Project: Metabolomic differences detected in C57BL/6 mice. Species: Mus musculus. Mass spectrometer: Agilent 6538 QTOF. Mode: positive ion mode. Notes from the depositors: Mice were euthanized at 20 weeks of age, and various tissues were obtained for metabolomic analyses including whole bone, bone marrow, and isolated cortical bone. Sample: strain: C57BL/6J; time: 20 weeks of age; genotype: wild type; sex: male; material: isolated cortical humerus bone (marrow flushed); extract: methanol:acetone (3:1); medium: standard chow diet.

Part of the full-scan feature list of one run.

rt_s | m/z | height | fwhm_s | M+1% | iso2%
83 | 686.534 | 1.6e4 | 19 | 39 | -
83 | 342.244 | 1.4e4 | 15 | - | -
85 | 669.410 | 1.2e6 | 10 | 36 | 8
85 | 664.453 | 8.2e5 | 10 | 37 | 8
85 | 824.562 | 3.5e5 | 14 | 44 | 13
85 | 685.386 | 1.3e5 | 10 | 40 | 16
85 | 683.421 | 1.2e5 | 12 | 40 | -
86 | 817.457 | 4.6e4 | 38 | 44 | 19
86 | 333.182 | 4.4e4 | 15 | 17 | -
86 | 275.141 | 1.7e4 | 7 | - | -
86 | 488.298 | 1.5e4 | 19 | - | -
86 | 303.135 | 1.1e4 | 19 | - | -
87 | 287.059 | 1.2e4 | 16 | - | -
89 | 214.136 | 4.9e5 | 54 | - | -
89 | 289.036 | 3.9e4 | 27 | 13 | -
89 | 421.196 | 1.1e4 | 15 | 20 | -
90 | 727.449 | 1.8e5 | 11 | 39 | -
90 | 750.525 | 1.5e5 | 18 | 43 | -
90 | 722.495 | 9.8e4 | 11 | 39 | 12
90 | 743.425 | 1.9e4 | 12 | 43 | 25
91 | 713.437 | 1.4e6 | 11 | 39 | 9
91 | 736.510 | 1.1e6 | 19 | 40 | 10
91 | 708.476 | 7.1e5 | 11 | 40 | 10
91 | 729.410 | 1.3e5 | 12 | 40 | 17
91 | 174.010 | 1.2e4 | 27 | - | -
93 | 123.088 | 1.4e5 | 38 | - | -
93 | 319.169 | 2.4e4 | 7 | 17 | -
93 | 854.570 | 1.8e4 | 40 | - | -
94 | 195.117 | 1.0e4 | 26 | - | -
97 | 840.558 | 7.6e4 | 38 | - | -
97 | 861.487 | 2.2e4 | 27 | - | -
97 | 787.450 | 1.5e4 | 18 | 49 | 23
97 | 465.222 | 1.1e4 | 19 | 22 | -
98 | 215.139 | 5.4e4 | 54 | - | -
98 | 284.179 | 1.0e4 | 29 | - | -
100 | 771.478 | 1.8e5 | 14 | 42 | -
100 | 773.431 | 8.3e4 | 33 | 46 | 18
100 | 766.521 | 6.9e4 | 18 | 46 | 13
100 | 173.076 | 2.3e4 | 26 | - | -
101 | 757.458 | 1.3e6 | 12 | 42 | 11
101 | 752.509 | 4.1e5 | 18 | 42 | 12
106 | 217.103 | 5.2e5 | 26 | 10 | 2
108 | 284.290 | 1.4e4 | 16 | - | -
109 | 810.551 | 4.0e4 | 37 | 47 | 18
109 | 204.118 | 1.0e4 | 40 | - | -
111 | 796.533 | 2.1e5 | 35 | 47 | 13
111 | 815.500 | 1.6e5 | 15 | 45 | -
111 | 838.583 | 4.2e4 | 22 | - | -
112 | 801.487 | 9.9e5 | 14 | 44 | 11
112 | 884.587 | 2.8e4 | 33 | - | -
115 | 363.155 | 1.9e4 | 34 | 15 | -
115 | 753.492 | 1.3e4 | 7 | 46 | -
117 | 197.001 | 7.2e4 | 18 | 7 | -
117 | 284.203 | 6.4e4 | 15 | 15 | -
117 | 239.142 | 6.2e4 | 15 | - | -
117 | 912.611 | 4.9e4 | 23 | 53 | 19
117 | 203.011 | 3.0e4 | 30 | - | -
117 | 407.182 | 2.6e4 | 22 | 20 | -
117 | 135.001 | 1.7e4 | 52 | - | -
119 | 332.325 | 2.5e4 | 40 | 27 | -
120 | 882.602 | 4.0e4 | 12 | 49 | -
120 | 152.102 | 1.4e4 | 42 | - | -
120 | 926.628 | 1.3e4 | 33 | 54 | -
120 | 553.275 | 1.2e4 | 19 | 24 | -
120 | 360.357 | 1.0e4 | 45 | 37 | -
121 | 868.586 | 1.6e5 | 14 | 50 | 15
121 | 859.529 | 1.4e5 | 12 | 49 | 15
121 | 841.556 | 3.8e4 | 37 | 34 | 9
121 | 368.417 | 2.8e4 | 40 | - | -
121 | 479.317 | 1.9e4 | 20 | 21 | -
121 | 441.257 | 1.5e4 | 10 | 43 | -
123 | 845.516 | 6.9e5 | 12 | 48 | 13
123 | 340.349 | 5.9e4 | 45 | - | -
123 | 218.982 | 4.0e4 | 22 | 7 | -
123 | 270.975 | 1.1e4 | 25 | - | -
123 | 862.488 | 1.0e4 | 38 | 46 | -
124 | 434.250 | 6.9e4 | 10 | 48 | -
124 | 286.971 | 1.2e4 | 20 | - | -
125 | 261.128 | 1.8e6 | 18 | 10 | 2
125 | 124.086 | 5.4e5 | 14 | - | -
125 | 153.039 | 1.7e4 | 19 | - | -
125 | 341.357 | 1.6e4 | 42 | - | -
125 | 797.515 | 1.5e4 | 8 | 38 | 11
125 | 304.292 | 1.3e4 | 41 | - | -
127 | 354.958 | 1.4e4 | 18 | - | -
127 | 956.641 | 1.4e4 | 16 | 67 | 21
127 | 362.924 | 1.2e4 | 12 | - | -
127 | 928.609 | 1.1e4 | 29 | - | -
128 | 328.230 | 3.6e4 | 18 | 20 | -
128 | 430.908 | 1.7e4 | 16 | - | -
128 | 362.917 | 1.1e4 | 19 | - | -
130 | 324.241 | 1.7e5 | 27 | 24 | 3
130 | 226.948 | 7.7e4 | 42 | - | -
130 | 158.959 | 2.3e4 | 41 | - | -
130 | 283.172 | 1.7e4 | 15 | - | -
131 | 463.274 | 5.0e4 | 14 | 51 | -
131 | 312.322 | 3.0e4 | 34 | 25 | -
131 | 307.156 | 2.5e4 | 16 | 11 | -
131 | 200.231 | 1.4e4 | 34 | 18 | -
132 | 372.238 | 4.3e5 | 38 | 27 | 4
132 | 358.222 | 2.7e5 | 35 | 27 | 4
132 | 903.555 | 1.1e5 | 12 | 48 | -
132 | 284.290 | 3.0e4 | 22 | - | -
132 | 214.248 | 2.4e4 | 40 | 18 | -
132 | 885.586 | 1.5e4 | 33 | 38 | 13
132 | 464.270 | 1.1e4 | 15 | - | -
134 | 889.538 | 4.7e5 | 12 | 47 | 14
134 | 456.264 | 1.8e5 | 14 | 48 | -
134 | 344.209 | 8.8e4 | 31 | 28 | 5
134 | 296.205 | 3.2e4 | 37 | 23 | -
134 | 258.275 | 2.6e4 | 29 | 22 | -
134 | 451.212 | 2.0e4 | 20 | - | -
134 | 330.192 | 1.4e4 | 34 | 32 | -
134 | 453.786 | 1.1e4 | 12 | - | -
135 | 130.155 | 7.3e4 | 42 | 7 | -
135 | 230.245 | 6.7e4 | 31 | 16 | -
135 | 905.510 | 2.5e4 | 5 | 44 | 22
135 | 203.046 | 1.5e4 | 14 | - | -
136 | 305.148 | 1.2e6 | 10 | - | -
136 | 306.158 | 1.4e5 | 16 | - | -
136 | 134.113 | 9.8e4 | 101 | - | -
136 | 841.536 | 1.3e4 | 8 | 47 | 13
138 | 321.123 | 1.2e4 | 11 | - | -
139 | 124.082 | 4.4e5 | 5 | - | -
139 | 991.606 | 1.6e4 | 26 | 51 | -
139 | 284.179 | 1.1e4 | 27 | - | -
140 | 507.292 | 3.8e4 | 14 | - | -
140 | 137.106 | 2.4e4 | 38 | - | -
140 | 315.156 | 1.1e4 | 33 | - | -
142 | 977.592 | 4.5e4 | 23 | 57 | 18
143 | 349.176 | 7.1e5 | 15 | - | -
143 | 485.282 | 6.8e4 | 26 | 47 | -
143 | 947.577 | 4.6e4 | 26 | 55 | -
143 | 351.180 | 2.0e4 | 15 | 13 | -
143 | 495.231 | 1.5e4 | 22 | - | -
143 | 327.197 | 1.5e4 | 15 | - | -
143 | 510.336 | 1.1e4 | 12 | 55 | -
145 | 933.562 | 1.5e5 | 25 | 49 | 15
145 | 120.097 | 7.5e4 | 82 | 10 | -
145 | 475.799 | 2.2e4 | 26 | - | -
145 | 963.552 | 1.6e4 | 10 | 52 | 25
146 | 478.275 | 2.0e5 | 26 | 52 | -
146 | 102.088 | 1.6e5 | 94 | 7 | -
146 | 350.184 | 9.9e4 | 12 | - | -
146 | 949.537 | 6.7e4 | 8 | 46 | 23
146 | 486.264 | 3.9e4 | 8 | 49 | -
149 | 365.153 | 1.2e5 | 12 | 16 | 9
149 | 243.936 | 3.8e4 | 27 | - | -
149 | 454.276 | 1.3e4 | 14 | 49 | -
151 | 123.088 | 5.4e5 | 68 | - | -
151 | 107.965 | 5.2e4 | 25 | - | -
151 | 148.110 | 2.1e4 | 91 | - | -
151 | 123.939 | 1.1e4 | 26 | - | -
153 | 532.355 | 1.4e4 | 22 | - | -
154 | 507.300 | 5.9e4 | 15 | 56 | -
154 | 212.140 | 1.2e4 | 101 | - | -
154 | 259.909 | 1.1e4 | 23 | - | -
155 | 507.292 | 5.6e4 | 8 | - | -
155 | 515.282 | 2.8e4 | 11 | 58 | -
155 | 529.814 | 1.8e4 | 25 | - | -
155 | 416.278 | 1.8e4 | 12 | 19 | -
155 | 540.345 | 1.6e4 | 25 | 77 | -
157 | 500.290 | 1.5e5 | 23 | 57 | -
157 | 508.272 | 9.0e4 | 12 | 30 | 3
157 | 522.300 | 6.7e4 | 23 | 59 | -
157 | 518.334 | 1.3e4 | 29 | 60 | -
158 | 156.135 | 8.0e4 | 63 | - | -
158 | 993.567 | 3.3e4 | 11 | 59 | 29
158 | 497.812 | 2.8e4 | 14 | 69 | -
158 | 516.261 | 1.6e4 | 5 | 58 | -
158 | 242.922 | 1.5e4 | 16 | - | -
158 | 172.130 | 1.2e4 | 31 | - | -
158 | 371.219 | 1.1e4 | 11 | - | -
160 | 104.104 | 3.4e6 | 78 | 5 | -
160 | 192.155 | 9.8e5 | 56 | 10 | -
160 | 174.143 | 4.8e5 | 61 | - | -
160 | 175.150 | 4.9e4 | 64 | - | -
160 | 116.102 | 4.9e4 | 69 | - | -
160 | 162.145 | 1.7e4 | 29 | - | -
160 | 160.127 | 1.5e4 | 108 | - | -
161 | 206.170 | 5.3e4 | 14 | 12 | -
161 | 250.196 | 4.8e4 | 14 | - | -
161 | 388.249 | 2.1e4 | 15 | 23 | -
162 | 393.206 | 5.1e5 | 14 | 18 | 3
162 | 409.178 | 2.6e5 | 14 | 16 | 11
162 | 202.987 | 3.3e4 | 23 | - | -
162 | 316.980 | 1.3e4 | 10 | - | -
164 | 181.007 | 8.5e4 | 20 | 6 | -
164 | 576.376 | 1.4e4 | 11 | 64 | -
165 | 554.364 | 1.7e4 | 27 | 65 | -
166 | 529.310 | 3.2e4 | 23 | - | -
166 | 139.910 | 1.2e4 | 11 | - | -
168 | 537.293 | 4.4e4 | 11 | 55 | -
168 | 196.982 | 3.4e4 | 18 | 9 | 8
168 | 562.351 | 2.0e4 | 8 | 36 | -
168 | 307.041 | 1.6e4 | 12 | 11 | -
168 | 212.951 | 1.4e4 | 16 | - | -
168 | 545.783 | 1.2e4 | 8 | 60 | -
168 | 526.833 | 1.1e4 | 22 | 48 | -
169 | 137.041 | 2.7e5 | 19 | - | -
169 | 329.018 | 2.4e4 | 15 | 12 | 10
169 | 140.103 | 2.1e4 | 14 | - | -
169 | 519.823 | 2.0e4 | 22 | 61 | -
169 | 527.815 | 1.7e4 | 10 | - | -
169 | 110.031 | 1.6e4 | 19 | - | -
169 | 262.196 | 1.5e4 | 64 | - | -
169 | 234.934 | 1.2e4 | 16 | - | -
170 | 530.287 | 8.0e4 | 19 | 66 | -
170 | 108.077 | 5.1e4 | 97 | - | -
170 | 538.277 | 5.1e4 | 10 | 55 | -
170 | 291.062 | 4.9e4 | 18 | 14 | -
170 | 159.025 | 4.1e4 | 19 | - | -
170 | 313.048 | 3.7e4 | 20 | 13 | -
170 | 432.274 | 3.5e4 | 12 | 21 | 4
170 | 218.962 | 2.0e4 | 22 | - | -
170 | 1037.586 | 1.8e4 | 11 | 55 | 27
170 | 119.032 | 1.7e4 | 19 | - | -
170 | 548.337 | 1.4e4 | 12 | 98 | -
175 | 437.227 | 3.5e5 | 14 | 20 | 4
175 | 152.115 | 1.3e4 | 91 | - | -
175 | 506.290 | 1.2e4 | 22 | 61 | -
176 | 453.201 | 5.2e5 | 14 | 19 | 10
176 | 319.132 | 2.4e4 | 15 | 15 | 10
177 | 221.035 | 1.7e4 | 44 | 9 | 9
179 | 205.063 | 3.0e5 | 35 | 7 | -
179 | 335.102 | 1.1e4 | 16 | - | -
180 | 138.097 | 9.6e4 | 104 | - | -
180 | 567.294 | 2.2e4 | 12 | 57 | -
181 | 124.082 | 7.9e5 | 10 | 8 | -
181 | 118.120 | 4.3e4 | 108 | - | -
181 | 559.312 | 2.8e4 | 22 | 56 | -
181 | 584.369 | 2.4e4 | 14 | 67 | -
181 | 592.357 | 2.3e4 | 22 | - | -
181 | 508.280 | 2.0e4 | 14 | - | -
181 | 551.322 | 1.3e4 | 25 | - | -
183 | 227.048 | 9.6e4 | 44 | 9 | 3
183 | 508.272 | 2.4e4 | 15 | 50 | -
183 | 570.346 | 2.1e4 | 25 | 70 | -
183 | 561.288 | 1.3e4 | 20 | 41 | -
183 | 578.331 | 1.3e4 | 19 | 52 | -
183 | 578.841 | 1.1e4 | 12 | - | -
184 | 552.302 | 5.6e4 | 19 | 54 | -
184 | 363.155 | 5.1e4 | 18 | 16 | 7
184 | 560.292 | 3.7e4 | 19 | 59 | -
184 | 544.313 | 3.0e4 | 20 | 51 | -
184 | 476.299 | 2.1e4 | 14 | 25 | -
184 | 244.072 | 1.6e4 | 19 | - | -
184 | 357.143 | 1.2e4 | 19 | - | -
185 | 481.253 | 2.7e5 | 12 | 22 | 5
185 | 166.128 | 1.1e4 | 91 | - | -
187 | 528.302 | 1.5e4 | 16 | 50 | -
188 | 497.230 | 4.3e5 | 12 | 22 | 11
188 | 379.127 | 2.6e4 | 18 | 16 | -
192 | 606.380 | 3.0e4 | 22 | 66 | -
192 | 614.362 | 2.7e4 | 16 | 74 | -
192 | 598.391 | 1.6e4 | 20 | 56 | -
192 | 344.209 | 1.5e4 | 30 | - | -
194 | 581.321 | 1.8e4 | 19 | 61 | -
194 | 522.801 | 1.4e4 | 18 | - | -
195 | 589.305 | 1.6e4 | 19 | 65 | -
196 | 582.302 | 2.8e4 | 18 | 68 | -
196 | 600.349 | 1.9e4 | 19 | 76 | -
196 | 566.325 | 1.4e4 | 16 | 35 | -
196 | 584.377 | 1.1e4 | 15 | - | -
198 | 574.315 | 3.2e4 | 18 | 33 | 5
199 | 295.033 | 1.5e4 | 46 | - | -
200 | 423.154 | 3.4e4 | 18 | - | -
200 | 550.318 | 1.4e4 | 16 | 58 | -
200 | 363.016 | 1.2e4 | 46 | - | -
202 | 541.259 | 3.3e5 | 10 | - | -
202 | 525.277 | 1.7e5 | 12 | 29 | 6
202 | 407.182 | 3.7e4 | 22 | - | -
202 | 206.065 | 1.3e4 | 15 | - | -
202 | 558.301 | 1.2e4 | 18 | 53 | -
203 | 542.254 | 8.3e4 | 12 | 49 | -
203 | 122.923 | 2.2e4 | 27 | - | -
204 | 243.019 | 2.7e4 | 35 | - | -
206 | 552.302 | 3.9e4 | 18 | - | -
206 | 628.389 | 3.5e4 | 19 | 66 | -
206 | 636.374 | 3.4e4 | 16 | 45 | 8
206 | 560.292 | 2.7e4 | 18 | - | -
206 | 620.402 | 1.3e4 | 20 | 67 | -
206 | 544.816 | 1.3e4 | 18 | 46 | -
207 | 603.335 | 1.3e4 | 18 | 58 | -
207 | 611.323 | 1.2e4 | 18 | 61 | -
209 | 614.371 | 2.7e4 | 19 | 75 | -
210 | 658.389 | 2.8e4 | 16 | 45 | 8
210 | 622.362 | 2.6e4 | 18 | 65 | -
210 | 606.389 | 1.3e4 | 15 | 25 | -
211 | 467.182 | 3.8e4 | 15 | 20 | 11
211 | 604.318 | 1.8e4 | 16 | 62 | -
213 | 103.952 | 1.3e5 | 80 | - | -
213 | 580.315 | 1.1e4 | 15 | 67 | -
214 | 105.951 | 6.5e4 | 79 | - | -
214 | 451.205 | 3.5e4 | 12 | 25 | -
214 | 242.922 | 2.9e4 | 10 | - | -
214 | 644.373 | 2.2e4 | 10 | 70 | -
214 | 453.164 | 2.0e4 | 11 | - | -
214 | 636.891 | 1.7e4 | 14 | 55 | -
214 | 572.325 | 1.7e4 | 16 | 62 | -
214 | 258.896 | 1.3e4 | 27 | - | -
215 | 585.277 | 2.3e5 | 10 | 26 | 13
215 | 658.888 | 1.9e4 | 16 | 31 | -
217 | 574.315 | 3.7e4 | 16 | 61 | -
217 | 137.110 | 1.4e4 | 64 | - | -
218 | 122.095 | 3.6e5 | 83 | - | -
218 | 569.309 | 1.7e5 | 11 | 28 | 7
218 | 650.399 | 3.1e4 | 16 | 77 | -
218 | 566.325 | 3.0e4 | 14 | 57 | -
218 | 150.123 | 2.5e4 | 99 | - | -
218 | 642.415 | 2.2e4 | 8 | 61 | -
218 | 232.891 | 1.5e4 | 27 | - | -
218 | 216.918 | 1.5e4 | 8 | - | -
218 | 121.086 | 1.2e4 | 86 | - | -
218 | 495.231 | 1.2e4 | 11 | 26 | -
219 | 214.136 | 1.2e5 | 8 | 11 | -
219 | 160.127 | 1.8e4 | 45 | - | -
219 | 162.123 | 1.3e4 | 57 | - | -
222 | 672.410 | 1.8e4 | 8 | - | -
225 | 104.104 | 5.1e6 | 52 | 5 | -
225 | 112.895 | 1.1e5 | 20 | - | -
225 | 114.891 | 5.6e4 | 22 | - | -
226 | 162.145 | 3.2e4 | 14 | 12 | -
229 | 596.325 | 2.3e4 | 15 | 65 | -
229 | 588.343 | 1.2e4 | 15 | - | -
230 | 112.046 | 2.6e4 | 41 | - | -
230 | 282.043 | 1.9e4 | 40 | 12 | -
230 | 266.068 | 1.5e4 | 37 | - | -
230 | 604.318 | 1.3e4 | 10 | - | -
232 | 672.419 | 2.6e4 | 14 | 83 | -
232 | 680.406 | 2.4e4 | 10 | 72 | -
232 | 664.426 | 1.1e4 | 18 | 48 | -
233 | 206.170 | 1.7e5 | 12 | 12 | -
233 | 629.305 | 1.2e5 | 11 | 28 | -
233 | 613.328 | 6.4e4 | 11 | 30 | 9
234 | 250.196 | 1.4e5 | 11 | 14 | 2
234 | 272.178 | 1.9e4 | 11 | 15 | -
236 | 658.398 | 2.3e4 | 15 | 56 | -
236 | 666.391 | 2.2e4 | 12 | 65 | -
237 | 666.884 | 1.4e4 | 20 | 76 | -
239 | 248.866 | 1.2e4 | 20 | - | -
240 | 332.179 | 1.4e4 | 22 | 22 | -
241 | 618.343 | 2.3e4 | 12 | 67 | -
241 | 316.206 | 2.3e4 | 15 | 18 | -
241 | 626.324 | 2.0e4 | 12 | 75 | -
241 | 192.010 | 1.9e4 | 18 | - | -
241 | 610.352 | 1.0e4 | 14 | 63 | -
243 | 162.123 | 1.3e4 | 10 | - | -
244 | 702.417 | 3.3e4 | 14 | 67 | -
244 | 694.430 | 2.8e4 | 14 | 55 | -
245 | 132.075 | 4.7e4 | 16 | 8 | -
245 | 294.221 | 2.3e4 | 18 | - | -
245 | 316.974 | 1.7e4 | 8 | - | -
247 | 169.983 | 1.0e5 | 12 | 4 | 5
247 | 185.958 | 8.9e4 | 26 | 4 | 12
247 | 332.953 | 3.1e4 | 10 | - | -
247 | 148.000 | 2.7e4 | 8 | - | -
247 | 348.923 | 2.3e4 | 11 | - | -
247 | 479.950 | 1.4e4 | 7 | 14 | -
248 | 673.330 | 1.1e5 | 11 | 32 | 15
248 | 657.354 | 3.9e4 | 12 | 35 | -
248 | 688.403 | 2.8e4 | 14 | 78 | -
248 | 126.019 | 2.3e4 | 11 | - | -
248 | 680.415 | 2.3e4 | 14 | 74 | -
249 | 657.363 | 3.3e4 | 14 | 40 | -
252 | 640.354 | 1.6e4 | 12 | 68 | -
254 | 648.343 | 2.1e4 | 11 | 76 | -
255 | 103.952 | 1.1e5 | 48 | - | -
255 | 242.922 | 1.1e4 | 20 | - | -
256 | 136.110 | 6.7e4 | 93 | - | -
256 | 724.431 | 4.2e4 | 11 | 75 | -
256 | 167.152 | 2.7e4 | 35 | - | -
256 | 716.441 | 2.3e4 | 12 | 66 | -
258 | 122.923 | 2.8e4 | 18 | - | -
260 | 710.412 | 3.4e4 | 12 | 88 | -
260 | 321.928 | 1.4e4 | 27 | - | -
262 | 102.127 | 2.5e5 | 40 | 8 | -
262 | 201.928 | 8.8e4 | 27 | 4 | 18
262 | 702.426 | 1.7e4 | 14 | 77 | -
262 | 337.902 | 1.4e4 | 25 | - | -
263 | 717.353 | 8.5e4 | 10 | 34 | 15
263 | 701.385 | 1.8e4 | 10 | - | -
263 | 670.356 | 1.7e4 | 14 | 61 | -
264 | 258.896 | 1.3e4 | 18 | - | -
264 | 274.870 | 1.1e4 | 16 | - | -
267 | 106.108 | 1.4e4 | 15 | - | -
269 | 250.196 | 2.8e5 | 5 | 15 | 2
269 | 206.170 | 2.4e5 | 7 | 10 | -
269 | 100.109 | 1.7e5 | 18 | 7 | -
269 | 192.010 | 6.1e4 | 8 | 6 | -
269 | 746.444 | 3.8e4 | 11 | 70 | -
269 | 207.982 | 3.5e4 | 8 | - | -
269 | 746.938 | 3.0e4 | 8 | 70 | -
269 | 139.121 | 1.8e4 | 25 | - | -
269 | 738.455 | 1.7e4 | 11 | 78 | -
270 | 294.221 | 1.3e5 | 5 | 15 | -
270 | 192.121 | 6.6e4 | 16 | - | -
270 | 222.164 | 4.9e4 | 7 | - | -
270 | 338.247 | 4.6e4 | 7 | 19 | -
270 | 176.035 | 3.6e4 | 8 | - | -
